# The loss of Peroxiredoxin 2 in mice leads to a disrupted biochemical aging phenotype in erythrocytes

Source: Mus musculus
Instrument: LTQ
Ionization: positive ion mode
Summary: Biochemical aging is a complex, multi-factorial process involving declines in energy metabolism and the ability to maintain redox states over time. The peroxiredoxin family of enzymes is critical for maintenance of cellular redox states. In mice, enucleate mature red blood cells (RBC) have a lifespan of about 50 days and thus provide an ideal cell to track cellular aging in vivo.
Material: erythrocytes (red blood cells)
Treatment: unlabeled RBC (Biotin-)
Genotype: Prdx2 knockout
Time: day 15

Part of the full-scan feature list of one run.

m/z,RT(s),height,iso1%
200.0,165,5.2e7,11
202.0,165,1.6e7,10
400.7,165,7.9e5,22
593.6,165,1.5e5,42
398.0,165,1.5e5,-
259.9,165,1.1e5,24
124.1,170,1.2e5,-
388.2,170,9.1e4,20
402.1,171,1.9e5,14
244.0,177,1.1e7,16
246.0,177,1.0e7,10
488.6,177,2.8e5,33
490.7,177,1.7e5,14
486.6,177,1.5e5,37
197.1,179,2.0e5,-
196.0,180,2.5e5,-
446.2,180,1.2e5,21
195.1,180,1.1e5,-
299.1,186,7.4e5,17
490.2,188,9.8e4,21
234.0,191,4.4e6,12
217.1,191,1.1e6,11
239.1,191,4.5e5,13
454.9,191,3.0e5,20
449.6,191,2.3e5,-
139.1,191,1.5e5,15
442.1,194,1.1e5,36
327.1,196,3.9e5,18
151.1,204,1.7e6,19
150.2,204,2.3e5,-
173.0,204,1.5e5,-
166.1,213,9.9e4,-
199.0,213,5.6e6,17
204.1,213,5.6e5,15
445.9,213,1.4e5,-
239.9,213,1.3e5,-
383.9,213,1.0e5,38
446.9,213,9.3e4,-
197.9,213,1.8e7,-
181.1,213,8.2e6,-
182.1,213,2.3e6,14
203.1,213,1.6e6,-
377.6,213,6.3e5,-
360.8,213,4.8e5,26
378.7,213,3.7e5,37
136.2,213,2.4e5,-
376.7,213,2.3e5,-
315.1,213,1.1e5,28
594.8,213,1.0e5,-
417.3,213,9.6e4,-
180.2,214,1.1e6,-
135.1,214,7.9e5,-
376.3,214,1.7e5,-
382.9,214,1.7e5,-
579.0,214,1.2e5,-
314.9,214,1.0e5,31
202.1,214,1.8e5,-
134.2,214,1.0e5,-
124.1,215,9.0e4,-
173.0,218,1.5e5,-
197.2,221,1.8e5,-
316.0,226,1.3e5,23
151.1,227,6.0e5,-
167.0,227,2.2e5,-
172.1,227,1.3e5,-
168.1,227,1.1e5,-
150.1,228,1.6e6,-
149.1,228,1.3e5,-
377.0,229,1.8e5,-
378.0,229,1.7e5,38
361.2,235,1.5e5,20
206.1,235,1.3e5,-
288.2,237,1.6e6,16
319.0,237,3.4e5,-
319.9,237,1.9e5,-
324.3,237,1.4e5,-
302.1,237,1.1e5,-
301.1,237,1.1e5,-
394.5,244,9.8e4,-
211.9,251,1.9e6,24
195.1,251,3.9e5,-
195.9,251,1.8e5,-
254.0,251,9.8e4,-
217.1,251,1.6e5,-
278.2,254,1.2e7,23
591.0,254,9.7e4,49
394.4,272,2.0e5,-
227.0,275,3.2e5,21
226.1,275,9.6e5,-
209.1,275,1.9e5,-
225.3,275,1.7e5,-
231.1,275,1.1e5,-
514.2,276,3.9e5,27
316.3,276,2.9e5,26
389.2,276,1.0e5,-
331.0,278,6.0e5,-
332.0,278,2.9e5,36
314.2,278,2.0e5,-
268.2,278,1.7e5,-
330.1,278,1.6e5,-
